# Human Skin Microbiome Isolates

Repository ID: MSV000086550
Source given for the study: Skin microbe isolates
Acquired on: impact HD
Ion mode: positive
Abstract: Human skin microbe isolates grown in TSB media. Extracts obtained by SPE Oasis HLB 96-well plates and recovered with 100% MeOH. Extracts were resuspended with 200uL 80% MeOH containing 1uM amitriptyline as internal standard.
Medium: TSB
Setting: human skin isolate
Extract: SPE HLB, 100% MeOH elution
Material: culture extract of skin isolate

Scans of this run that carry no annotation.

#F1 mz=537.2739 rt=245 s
Ion m/z | norm. int.
---: | ---:
70.0293 | 352
84.0465 | 244
86.0628 | 174
110.0410 | 161
120.0518 | 293
129.0743 | 320
136.0496 | 227
155.0572 | 123
169.1115 | 329
171.0553 | 131
189.0657 | 119
197.1067 | 195
209.0732 | 132
217.1149 | 214
226.1386 | 318
240.1201 | 139
263.1237 | 999
264.1274 | 180
326.1608 | 133
389.1762 | 125
389.2143 | 124
535.3207 | 196

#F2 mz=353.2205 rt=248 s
Ion m/z | norm. int.
---: | ---:
70.0294 | 198
91.0211 | 97
98.0278 | 221
119.0573 | 177
120.0538 | 228
124.0475 | 827
129.0417 | 356
130.9740 | 134
131.0572 | 114
143.0587 | 169
155.0560 | 157
157.0762 | 372
159.0939 | 999
183.0548 | 413
184.0560 | 99
185.1116 | 722
208.0933 | 128
209.1099 | 115
267.1049 | 187
270.1722 | 208
351.2047 | 198
353.2221 | 493

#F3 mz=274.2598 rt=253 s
Ion m/z | norm. int.
---: | ---:
70.0304 | 84
88.0431 | 87
106.0544 | 71
112.0006 | 39
117.0411 | 45
121.0787 | 42
130.9765 | 53
148.9865 | 66
161.0437 | 35
178.0530 | 37
184.0539 | 44
191.0633 | 77
230.2311 | 127
256.2483 | 218
274.2600 | 999

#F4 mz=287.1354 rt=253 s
Ion m/z | norm. int.
---: | ---:
68.9958 | 59
86.0280 | 68
95.0527 | 58
107.0553 | 58
109.0742 | 59
110.0423 | 52
113.0307 | 999
114.0331 | 105
117.0422 | 60
120.0496 | 66
130.9749 | 70
145.0771 | 133
175.0012 | 59
183.1554 | 84
186.0691 | 106
240.1189 | 109
242.1329 | 92

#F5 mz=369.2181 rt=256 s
Ion m/z | norm. int.
---: | ---:
84.9951 | 366
119.0578 | 96
130.0388 | 76
133.0751 | 135
147.0925 | 111
157.0784 | 88
159.0951 | 58
160.0650 | 116
161.0727 | 213
165.0315 | 150
175.0894 | 999
176.0936 | 156
177.1061 | 60
188.0647 | 87
193.1012 | 158
197.1121 | 56
203.0874 | 246
204.0921 | 67
221.0994 | 561
222.1047 | 174
268.1183 | 150
351.2065 | 107

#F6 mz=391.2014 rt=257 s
Ion m/z | norm. int.
---: | ---:
70.0299 | 22
84.0450 | 19
86.0627 | 22
107.0590 | 24
110.0426 | 55
123.0527 | 25
127.0591 | 21
130.0233 | 22
130.9738 | 55
143.0596 | 24
148.9881 | 29
161.0724 | 19
197.1097 | 55
209.0441 | 54
211.1224 | 21
223.0299 | 21
241.1084 | 24
303.1086 | 27
326.1549 | 20
373.1748 | 52
389.2115 | 256
391.2007 | 999

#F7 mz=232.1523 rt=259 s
Ion m/z | norm. int.
---: | ---:
86.0275 | 46
91.0235 | 106
98.0291 | 140
104.0293 | 45
105.0413 | 50
116.9593 | 42
117.0421 | 50
119.0575 | 999
120.0587 | 82
126.0631 | 98
130.9760 | 45
148.9901 | 45
232.1528 | 281

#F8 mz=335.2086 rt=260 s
Ion m/z | norm. int.
---: | ---:
81.0354 | 41
95.0532 | 54
97.0703 | 34
110.0425 | 78
120.0534 | 59
130.9743 | 71
131.0564 | 48
148.9869 | 32
248.0854 | 32
291.1548 | 35
317.1987 | 101
333.1551 | 105
333.1902 | 86
335.2089 | 999

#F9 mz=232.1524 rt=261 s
Ion m/z | norm. int.
---: | ---:
70.0299 | 69
91.0213 | 241
93.0367 | 50
98.0298 | 169
98.9430 | 48
117.0415 | 113
119.0571 | 999
120.0605 | 70
126.0646 | 100
130.9747 | 76
148.9870 | 65
232.1518 | 297

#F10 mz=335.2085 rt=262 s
Ion m/z | norm. int.
---: | ---:
81.0353 | 73
84.0483 | 74
95.0540 | 53
96.0565 | 52
98.9523 | 55
120.0526 | 48
130.9750 | 106
136.0488 | 74
165.0322 | 51
174.1030 | 56
220.1123 | 48
292.0802 | 51
317.1952 | 60
333.1522 | 144
333.1883 | 84
335.2077 | 999

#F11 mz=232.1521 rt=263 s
Ion m/z | norm. int.
---: | ---:
91.0232 | 212
98.0296 | 186
105.0377 | 56
117.0414 | 134
119.0569 | 999
120.0564 | 78
126.0640 | 56
129.0372 | 57
130.9732 | 136
135.0035 | 52
148.9890 | 95
166.9992 | 75
232.1522 | 197

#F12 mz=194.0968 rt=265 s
Ion m/z | norm. int.
---: | ---:
70.0293 | 148
72.0466 | 63
98.0293 | 144
100.0452 | 47
111.9986 | 48
124.0840 | 147
134.0337 | 788
135.0360 | 72
137.0468 | 52
141.1148 | 60
148.0514 | 55
150.0313 | 206
151.0380 | 999
152.0399 | 57
152.0832 | 87
153.0436 | 56
154.0494 | 356
166.0618 | 235
169.1102 | 115
179.0744 | 165

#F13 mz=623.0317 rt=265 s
Ion m/z | norm. int.
---: | ---:
269.9225 | 56
289.9298 | 69
290.9139 | 47
311.9368 | 44
329.9472 | 54
331.9426 | 146
333.9394 | 50
351.9503 | 103
353.9465 | 52
373.9548 | 48
393.9633 | 238
395.9587 | 44
413.9699 | 162
415.9659 | 146
455.9819 | 204
457.9777 | 79
475.9897 | 229
477.9850 | 376
540.0034 | 999
541.0049 | 85
558.0153 | 338
623.0317 | 863

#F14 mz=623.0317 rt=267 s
Ion m/z | norm. int.
---: | ---:
125.9638 | 45
269.9224 | 54
287.9347 | 44
289.9295 | 81
290.9152 | 48
331.9431 | 150
351.9506 | 97
352.9359 | 42
353.9462 | 44
373.9550 | 54
393.9626 | 251
395.9584 | 45
413.9703 | 158
415.9657 | 136
455.9819 | 205
457.9771 | 56
475.9895 | 248
477.9853 | 404
540.0038 | 999
541.0067 | 93
558.0148 | 345
623.0315 | 817

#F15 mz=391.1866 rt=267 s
Ion m/z | norm. int.
---: | ---:
126.9944 | 34
154.9923 | 67
211.0600 | 349
212.0635 | 58
227.0558 | 87
303.0942 | 39
318.1159 | 110
335.1213 | 234
336.1234 | 58
359.1577 | 472
360.1617 | 133
374.1819 | 848
375.1854 | 270
376.1821 | 73
389.2130 | 49
391.1859 | 999

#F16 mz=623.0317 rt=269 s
Ion m/z | norm. int.
---: | ---:
287.9338 | 41
289.9302 | 79
290.9145 | 43
331.9438 | 118
351.9506 | 97
373.9561 | 41
393.9633 | 222
395.9586 | 41
413.9695 | 143
415.9651 | 122
455.9824 | 193
457.9795 | 63
475.9890 | 221
477.9844 | 360
540.0036 | 999
541.0058 | 98
558.0153 | 318
623.0319 | 863

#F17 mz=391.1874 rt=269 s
Ion m/z | norm. int.
---: | ---:
126.9940 | 38
154.9924 | 46
179.0312 | 36
211.0605 | 255
212.0627 | 51
227.0579 | 78
318.1177 | 105
335.1207 | 186
336.1230 | 35
359.1595 | 384
360.1613 | 124
361.1615 | 54
374.1820 | 822
375.1870 | 216
376.1883 | 48
389.2154 | 91
391.1865 | 999

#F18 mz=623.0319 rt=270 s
Ion m/z | norm. int.
---: | ---:
125.9645 | 43
269.9226 | 49
287.9350 | 41
289.9305 | 72
290.9141 | 50
329.9476 | 45
331.9434 | 146
351.9504 | 100
353.9449 | 56
373.9564 | 42
393.9628 | 239
395.9589 | 46
413.9695 | 167
415.9654 | 144
455.9820 | 221
457.9777 | 76
475.9893 | 246
477.9847 | 416
540.0034 | 999
541.0060 | 94
558.0143 | 334
623.0313 | 870

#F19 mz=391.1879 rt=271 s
Ion m/z | norm. int.
---: | ---:
84.0490 | 545
101.0413 | 386
110.0412 | 356
116.0422 | 299
119.0554 | 352
129.0761 | 984
130.9750 | 560
133.0078 | 261
147.0960 | 356
148.9845 | 261
171.0544 | 386
183.0619 | 367
197.1106 | 469
335.1266 | 405
335.1835 | 261
359.1685 | 382
374.1803 | 571
389.2157 | 999

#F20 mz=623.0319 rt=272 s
Ion m/z | norm. int.
---: | ---:
269.9226 | 43
289.9310 | 68
290.9141 | 41
331.9436 | 117
351.9506 | 78
353.9459 | 45
393.9625 | 220
413.9701 | 141
415.9659 | 130
455.9821 | 190
457.9793 | 66
475.9892 | 210
477.9844 | 389
540.0035 | 999
541.0061 | 100
558.0148 | 320
623.0310 | 901

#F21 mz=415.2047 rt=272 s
Ion m/z | norm. int.
---: | ---:
91.0212 | 43
107.0556 | 102
119.0573 | 999
120.0609 | 109
135.0543 | 142

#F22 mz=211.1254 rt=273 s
Ion m/z | norm. int.
---: | ---:
70.0295 | 797
72.0088 | 93
86.0633 | 223
98.0287 | 691
99.0260 | 54
111.9979 | 212
114.0628 | 264
126.0610 | 53
127.0583 | 96
130.9753 | 85
137.0426 | 64
138.1010 | 608
139.1045 | 54
140.1157 | 65
148.9895 | 74
153.0406 | 170
154.0502 | 999
155.0539 | 112
155.1297 | 108
166.1011 | 132
183.1263 | 321
211.1255 | 725

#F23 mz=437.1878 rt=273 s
Ion m/z | norm. int.
---: | ---:
70.0286 | 23
84.0477 | 17
110.0410 | 12
120.0526 | 14
129.0751 | 25
148.9863 | 16
183.1286 | 9
225.1288 | 10
228.9477 | 12
229.1352 | 13
246.9607 | 13
303.1087 | 21
304.1093 | 13
306.2050 | 11
375.1913 | 16
391.1420 | 12
397.1725 | 161
398.1772 | 31
399.1660 | 13
415.1833 | 42
435.2668 | 21
437.1873 | 999

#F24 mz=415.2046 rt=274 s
Ion m/z | norm. int.
---: | ---:
91.0211 | 56
107.0560 | 136
119.0573 | 999
120.0594 | 124
135.0539 | 173

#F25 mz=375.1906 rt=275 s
Ion m/z | norm. int.
---: | ---:
154.9921 | 46
179.0310 | 75
195.0633 | 42
211.0599 | 190
302.1212 | 65
319.1249 | 110
343.1629 | 612
344.1663 | 169
358.1869 | 957
359.1903 | 287
360.1872 | 62
375.1904 | 999

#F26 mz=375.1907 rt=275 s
Ion m/z | norm. int.
---: | ---:
154.9923 | 55
179.0311 | 104
195.0634 | 56
211.0601 | 197
287.0973 | 42
302.1218 | 80
319.1250 | 117
343.1630 | 738
344.1665 | 212
345.1635 | 46
358.1871 | 999
359.1903 | 298
360.1871 | 66
375.1904 | 917

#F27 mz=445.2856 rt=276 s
Ion m/z | norm. int.
---: | ---:
72.0456 | 149
186.1279 | 999
187.1312 | 130
214.1249 | 100

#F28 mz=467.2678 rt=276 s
Ion m/z | norm. int.
---: | ---:
129.0755 | 47
155.0439 | 67
254.1214 | 307
255.1232 | 55
354.1795 | 999
355.1827 | 228
356.1846 | 45
467.2678 | 518

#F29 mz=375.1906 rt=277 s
Ion m/z | norm. int.
---: | ---:
154.9922 | 45
179.0309 | 92
195.0636 | 45
211.0600 | 194
302.1212 | 68
319.1250 | 110
343.1630 | 679
344.1664 | 184
358.1870 | 978
359.1906 | 284
360.1876 | 66
375.1903 | 999

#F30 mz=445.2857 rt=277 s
Ion m/z | norm. int.
---: | ---:
72.0455 | 157
186.1279 | 999
187.1311 | 183
214.1259 | 123

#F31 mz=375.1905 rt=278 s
Ion m/z | norm. int.
---: | ---:
154.9922 | 65
179.0307 | 95
195.0636 | 55
211.0599 | 197
212.0651 | 41
287.0964 | 43
302.1207 | 79
319.1249 | 115
343.1627 | 767
344.1661 | 234
345.1635 | 53
358.1870 | 999
359.1899 | 303
360.1868 | 67
375.1902 | 882

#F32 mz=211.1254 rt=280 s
Ion m/z | norm. int.
---: | ---:
70.0294 | 829
72.0095 | 70
86.0637 | 272
96.0499 | 50
98.0283 | 697
100.0432 | 49
111.9995 | 118
114.0624 | 471
125.0442 | 54
127.0586 | 96
137.0457 | 62
138.1010 | 755
139.1053 | 118
153.0420 | 110
154.0493 | 999
155.0535 | 71
155.1312 | 101
160.9914 | 45
167.0001 | 68
183.1280 | 415
194.0970 | 82
211.1248 | 860

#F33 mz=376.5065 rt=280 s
Ion m/z | norm. int.
---: | ---:
70.0297 | 43
84.0475 | 57
110.0423 | 45
115.0579 | 47
120.0525 | 93
130.9745 | 165
136.0528 | 47
148.9874 | 212
154.9919 | 52
167.0003 | 101
169.0774 | 42
211.0605 | 204
223.0314 | 102
302.1223 | 94
318.2299 | 65
319.1264 | 130
343.1631 | 234
344.1618 | 52
358.1868 | 999
359.1888 | 193
360.1848 | 81

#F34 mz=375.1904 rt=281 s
Ion m/z | norm. int.
---: | ---:
84.0489 | 109
98.9448 | 90
112.9609 | 82
120.0527 | 114
129.0753 | 123
130.9746 | 317
148.9884 | 244
166.9996 | 102
179.0303 | 105
211.0612 | 185
212.0643 | 69
223.0278 | 145
299.1394 | 129
302.1215 | 85
317.1500 | 128
319.1227 | 76
343.1617 | 536
344.1646 | 225
345.1623 | 77
358.1883 | 999
359.1894 | 251
375.1906 | 882

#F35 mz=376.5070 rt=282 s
Ion m/z | norm. int.
---: | ---:
84.0468 | 126
110.0405 | 207
112.9608 | 99
120.0538 | 304
128.0444 | 82
129.0744 | 288
130.9744 | 470
136.0475 | 119
148.9875 | 485
156.0558 | 77
166.9999 | 245
176.0986 | 88
211.0576 | 183
223.0302 | 378
226.1356 | 93
284.9906 | 100
319.1184 | 122
320.1496 | 88
343.1635 | 385
344.1657 | 99
358.1852 | 999
359.1848 | 141

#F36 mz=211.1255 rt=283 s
Ion m/z | norm. int.
---: | ---:
70.0300 | 806
72.0107 | 165
83.9810 | 57
86.0630 | 359
95.0443 | 60
97.0340 | 61
98.0287 | 999
110.0331 | 61
111.9979 | 45
114.0632 | 461
122.0585 | 47
127.0596 | 102
138.1015 | 604
153.0415 | 198
154.0496 | 736
155.0521 | 56
155.1309 | 115
166.0998 | 73
183.1271 | 323
194.0960 | 98
197.1092 | 58
211.1247 | 697

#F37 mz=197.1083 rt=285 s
Ion m/z | norm. int.
---: | ---:
70.0295 | 553
72.0457 | 280
91.0218 | 121
98.0289 | 555
98.9436 | 60
100.0436 | 83
105.0027 | 125
111.9979 | 126
119.0228 | 142
124.0845 | 636
125.0432 | 65
126.0530 | 70
127.0598 | 99
135.0669 | 75
137.0450 | 73
141.1119 | 169
149.0815 | 97
153.0419 | 160
154.0489 | 999
169.1117 | 237
195.0918 | 57
197.1075 | 265

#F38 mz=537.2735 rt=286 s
Ion m/z | norm. int.
---: | ---:
70.0295 | 42
129.0771 | 46
169.1110 | 45
226.1361 | 48
263.1231 | 144
405.1552 | 49
423.1657 | 72
443.1708 | 103
461.1835 | 999
462.1850 | 263
463.1842 | 71
479.1952 | 314
480.1956 | 90

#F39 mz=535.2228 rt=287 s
Ion m/z | norm. int.
---: | ---:
70.0295 | 53
84.0474 | 52
115.0587 | 63
116.0410 | 56
120.0519 | 58
129.0759 | 126
169.1105 | 63
226.1365 | 107
240.1198 | 51
263.1235 | 119
369.1317 | 70
387.1428 | 52
405.1596 | 175
423.1664 | 111
443.1722 | 172
461.1827 | 999
462.1875 | 331
463.1871 | 91
479.1939 | 227
480.1927 | 59
532.3660 | 79
533.3776 | 136

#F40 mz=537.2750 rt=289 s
Ion m/z | norm. int.
---: | ---:
70.0296 | 107
84.0475 | 87
120.0530 | 94
129.0756 | 111
136.0486 | 84
155.0578 | 57
169.1109 | 191
181.0751 | 53
197.1102 | 61
217.1170 | 79
226.1390 | 97
263.1248 | 235
264.1257 | 55
389.1799 | 52
443.1695 | 258
444.1721 | 58
461.1842 | 999
462.1857 | 231
463.1850 | 84
479.1937 | 214
480.1915 | 66
534.3815 | 64

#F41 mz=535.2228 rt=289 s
Ion m/z | norm. int.
---: | ---:
70.0294 | 241
84.0483 | 176
86.0287 | 130
116.0435 | 145
129.0756 | 352
136.0510 | 130
148.9881 | 123
169.1106 | 203
197.1095 | 142
226.1370 | 185
263.1230 | 342
367.1364 | 124
385.1454 | 130
387.1411 | 116
423.1622 | 195
443.1713 | 370
461.1820 | 999
462.1859 | 384
463.1848 | 121
479.1978 | 369
532.3651 | 186
533.3768 | 578

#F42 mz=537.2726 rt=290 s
Ion m/z | norm. int.
---: | ---:
70.0295 | 48
120.0521 | 50
129.0739 | 84
136.0489 | 46
169.1113 | 62
226.1369 | 49
263.1246 | 148
387.1506 | 41
405.1587 | 60
406.1636 | 41
423.1720 | 54
443.1702 | 308
444.1763 | 88
461.1824 | 999
462.1884 | 292
463.1792 | 77
465.1776 | 42
479.1944 | 221
480.1967 | 62
534.3816 | 62

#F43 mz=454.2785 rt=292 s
Ion m/z | norm. int.
---: | ---:
110.0399 | 42
120.0530 | 41
130.9756 | 104
148.9905 | 58
166.9978 | 40
244.0719 | 43
255.2167 | 999
256.2186 | 195

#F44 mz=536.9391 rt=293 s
Ion m/z | norm. int.
---: | ---:
70.0298 | 241
84.0470 | 124
116.0453 | 88
120.0539 | 204
129.0761 | 215
136.0493 | 151
169.1105 | 284
217.1152 | 115
226.1366 | 152
263.1230 | 679
264.1271 | 147
326.1695 | 96
355.1928 | 82
389.1767 | 97
443.1709 | 284
461.1838 | 999
462.1913 | 197
479.1926 | 287
480.1974 | 111
533.3765 | 80
534.3882 | 98
535.3940 | 98

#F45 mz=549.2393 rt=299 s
Ion m/z | norm. int.
---: | ---:
70.0293 | 52
86.0639 | 55
129.0748 | 92
130.9734 | 48
148.9876 | 41
167.0004 | 46
211.1247 | 44
229.1376 | 69
383.1524 | 48
419.1743 | 218
437.1845 | 165
457.1860 | 193
458.1937 | 67
475.1984 | 999
476.2037 | 216
477.2020 | 89
493.2089 | 315
494.2160 | 82
546.3528 | 42
547.2106 | 41
547.3551 | 244

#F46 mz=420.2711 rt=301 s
Ion m/z | norm. int.
---: | ---:
95.0543 | 67
98.9447 | 50
106.9869 | 95
112.9633 | 78
119.9828 | 278
121.0713 | 54
121.9989 | 63
130.9750 | 312
148.9876 | 332
160.0195 | 66
167.0001 | 123
178.0297 | 61
179.0154 | 999
180.0181 | 109
196.0426 | 196
211.1251 | 76
242.2348 | 103
266.2340 | 89
299.2460 | 80
312.2383 | 238
313.2460 | 87
344.2122 | 76

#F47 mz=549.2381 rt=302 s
Ion m/z | norm. int.
---: | ---:
70.0289 | 101
84.0498 | 67
130.9741 | 135
143.0573 | 66
148.9858 | 109
183.1271 | 64
211.1266 | 106
229.1371 | 205
401.1607 | 77
414.2232 | 83
419.1748 | 220
437.1818 | 106
438.1777 | 62
457.1892 | 467
458.1919 | 179
475.1968 | 999
476.2040 | 244
477.1980 | 87
493.2096 | 137
546.3483 | 105
547.2148 | 171
547.3566 | 650

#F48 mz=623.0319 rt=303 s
Ion m/z | norm. int.
---: | ---:
287.9343 | 48
289.9291 | 71
290.9146 | 49
291.9247 | 44
329.9470 | 53
331.9429 | 132
351.9512 | 95
353.9448 | 50
373.9563 | 48
393.9631 | 258
395.9580 | 43
413.9695 | 159
415.9661 | 144
455.9821 | 217
457.9784 | 66
475.9892 | 259
477.9853 | 398
478.9829 | 44
540.0030 | 999
541.0051 | 94
558.0159 | 324
623.0309 | 830

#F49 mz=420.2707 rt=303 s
Ion m/z | norm. int.
---: | ---:
82.9469 | 70
98.9431 | 108
110.0419 | 67
119.9838 | 77
122.0005 | 76
129.0758 | 77
130.9740 | 999
148.9871 | 643
166.9973 | 207
179.0155 | 777
180.0191 | 83
196.0447 | 127
197.0470 | 85
211.1228 | 152
223.0301 | 111
247.9150 | 77
299.2419 | 81
300.2166 | 127
312.2439 | 261
341.2559 | 94
393.9629 | 114
418.2556 | 67

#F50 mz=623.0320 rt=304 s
Ion m/z | norm. int.
---: | ---:
269.9232 | 45
287.9331 | 40
289.9307 | 72
290.9148 | 45
329.9485 | 43
331.9433 | 123
333.9389 | 44
351.9500 | 89
353.9467 | 56
373.9542 | 43
393.9635 | 232
413.9698 | 146
415.9662 | 136
455.9827 | 191
457.9796 | 59
475.9888 | 232
477.9850 | 398
540.0037 | 999
541.0063 | 89
558.0149 | 321
623.0308 | 834

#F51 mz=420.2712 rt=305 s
Ion m/z | norm. int.
---: | ---:
70.0294 | 75
106.9883 | 118
112.9630 | 165
130.9752 | 999
148.9890 | 610
167.0005 | 352
179.0142 | 575
180.0206 | 111
196.0388 | 74
211.1270 | 165
289.9310 | 75
292.9193 | 72
312.2433 | 208
313.2488 | 78
331.9453 | 116
344.2113 | 83
360.2390 | 78
373.9527 | 143
393.9635 | 114
413.9744 | 125
415.9647 | 102

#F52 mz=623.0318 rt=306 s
Ion m/z | norm. int.
---: | ---:
269.9226 | 54
287.9352 | 46
289.9310 | 73
290.9137 | 49
291.9254 | 49
329.9476 | 42
331.9429 | 141
333.9386 | 44
351.9505 | 110
353.9474 | 57
373.9559 | 52
393.9633 | 258
413.9708 | 174
415.9662 | 147
455.9824 | 212
457.9779 | 70
475.9900 | 258
477.9855 | 400
540.0037 | 999
541.0062 | 112
558.0154 | 350
623.0317 | 781

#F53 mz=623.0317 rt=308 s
Ion m/z | norm. int.
---: | ---:
269.9227 | 51
287.9347 | 44
289.9296 | 77
290.9149 | 52
291.9263 | 47
329.9471 | 45
331.9425 | 135
333.9390 | 45
351.9510 | 88
353.9462 | 53
393.9633 | 257
413.9702 | 149
415.9663 | 149
455.9819 | 214
457.9791 | 68
475.9885 | 242
477.9850 | 411
478.9777 | 44
540.0031 | 999
541.0056 | 105
558.0149 | 351
623.0313 | 804

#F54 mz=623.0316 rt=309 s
Ion m/z | norm. int.
---: | ---:
269.9210 | 52
287.9346 | 48
289.9301 | 82
290.9141 | 48
291.9251 | 44
329.9471 | 50
331.9427 | 121
333.9386 | 43
351.9507 | 92
353.9464 | 48
373.9549 | 43
393.9630 | 244
413.9698 | 156
415.9668 | 139
455.9819 | 202
457.9774 | 67
475.9882 | 244
477.9849 | 399
540.0033 | 999
541.0069 | 88
558.0145 | 327
623.0316 | 813

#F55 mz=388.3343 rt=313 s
Ion m/z | norm. int.
---: | ---:
88.0422 | 89
114.0620 | 84
132.0753 | 919
133.0782 | 58
150.0881 | 114
283.2502 | 999
284.2523 | 254
388.3342 | 151

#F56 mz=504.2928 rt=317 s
Ion m/z | norm. int.
---: | ---:
102.0622 | 58
136.0489 | 53
217.1155 | 50
283.2499 | 999
284.2541 | 213
504.2926 | 121

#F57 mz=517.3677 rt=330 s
Ion m/z | norm. int.
---: | ---:
129.0713 | 41
154.9852 | 36
283.2559 | 80
297.2621 | 35
342.2952 | 71
515.3669 | 104
517.3690 | 999

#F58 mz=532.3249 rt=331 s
Ion m/z | norm. int.
---: | ---:
86.0636 | 124
102.0214 | 82
102.0605 | 295
120.0543 | 102
129.0740 | 162
166.0636 | 104
311.2835 | 999
341.2943 | 98
404.1961 | 100
408.3329 | 84
409.3347 | 80
421.2306 | 136
529.3533 | 170
530.3576 | 196

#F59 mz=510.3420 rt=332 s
Ion m/z | norm. int.
---: | ---:
86.0286 | 81
129.0732 | 103
136.0494 | 96
155.0605 | 61
178.0640 | 118
206.0600 | 278
207.0651 | 68
224.0758 | 103
252.0727 | 117
256.2488 | 63
283.2475 | 65
289.0969 | 61
309.2649 | 111
311.2820 | 999
312.2858 | 294
327.1884 | 66
337.2186 | 59
341.2957 | 288
342.3004 | 126
365.2131 | 67
507.2913 | 108
508.3170 | 69

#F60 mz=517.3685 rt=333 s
Ion m/z | norm. int.
---: | ---:
86.0620 | 25
127.0592 | 30
129.0767 | 30
183.1273 | 29
306.1566 | 27
342.3034 | 37
515.2518 | 32
515.3666 | 70
517.3680 | 999
